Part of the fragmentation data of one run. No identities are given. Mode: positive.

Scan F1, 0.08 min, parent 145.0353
No. m/e Height
1 97.0077 8
2 121.9663 10
3 122.0193 100
4 145.0354 10

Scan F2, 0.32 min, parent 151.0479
No. m/e Height
1 62.9822 8
2 82.0142 3
3 82.9450 14
4 86.9929 5
5 90.9030 2
6 100.0245 31
7 104.9925 3
8 105.0034 21
9 110.0087 2
10 118.0351 15
11 120.9875 10
12 123.0140 6
13 123.0408 3
14 126.8259 2
15 128.0194 68
16 141.0515 2
17 146.0298 16
18 151.0479 100

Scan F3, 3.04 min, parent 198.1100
No. m/e Height
1 74.9376 3
2 91.0541 35
3 113.9633 4
4 115.9639 21
5 133.9757 13
6 135.0412 3
7 156.9904 3
8 174.9856 10
9 175.0271 4
10 198.1102 100

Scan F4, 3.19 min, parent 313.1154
No. m/e Height
1 84.9602 11
2 153.0115 4
3 192.9112 12
4 210.9230 10
5 220.9059 5
6 238.9177 6
7 246.9633 4
8 248.9016 19
9 266.9119 17
10 313.1160 100

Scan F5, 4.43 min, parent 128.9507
No. m/e Height
1 59.9308 13
2 69.9343 13
3 83.0857 11
4 85.0070 71
5 86.0063 44
6 97.0158 7
7 102.1075 6
8 105.9554 14
9 111.9680 16
10 118.9676 7
11 122.0192 100
12 123.9660 18

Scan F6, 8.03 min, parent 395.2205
No. m/e Height
1 116.9718 45
2 116.9843 26
3 131.0001 24
4 145.0160 25
5 158.9950 32
6 170.9950 16
7 173.0108 64
8 174.9901 72
9 177.0056 52
10 181.0526 20
11 185.0108 22
12 187.0270 24
13 189.0056 89
14 191.0213 20
15 199.0264 20
16 203.0210 34
17 313.1684 28
18 331.1780 100
19 349.1890 81
20 354.1939 23
21 367.1996 25
22 372.2064 24

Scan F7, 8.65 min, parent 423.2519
No. m/e Height
1 116.9720 34
2 116.9845 16
3 131.0000 16
4 145.0160 20
5 158.9951 23
6 173.0110 49
7 174.9901 73
8 177.0056 56
9 181.0519 17
10 185.0107 18
11 187.0267 23
12 189.0056 100
13 191.0214 23
14 195.0676 18
15 199.0272 16
16 203.0216 29
17 341.1987 29
18 359.2092 87
19 377.2197 70
20 382.2253 24
21 395.2300 16
22 400.2349 20

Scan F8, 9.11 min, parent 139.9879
No. m/e Height
1 57.9353 16
2 74.0967 3
3 98.0713 6
4 98.9613 6
5 116.9719 100
6 122.0713 4
7 139.9879 11

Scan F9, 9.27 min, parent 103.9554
No. m/e Height
1 58.0656 4
2 60.0812 2
3 62.9295 100

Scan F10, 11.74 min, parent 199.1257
No. m/e Height
1 148.9771 5
2 169.0792 26
3 181.1156 100
4 199.1263 13

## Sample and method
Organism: Homo sapiens
Acquired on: Q Exactive
Preparation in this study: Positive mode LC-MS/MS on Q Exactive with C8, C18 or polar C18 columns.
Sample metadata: method: positive mode, polar C18 column, Q Exactive
Study: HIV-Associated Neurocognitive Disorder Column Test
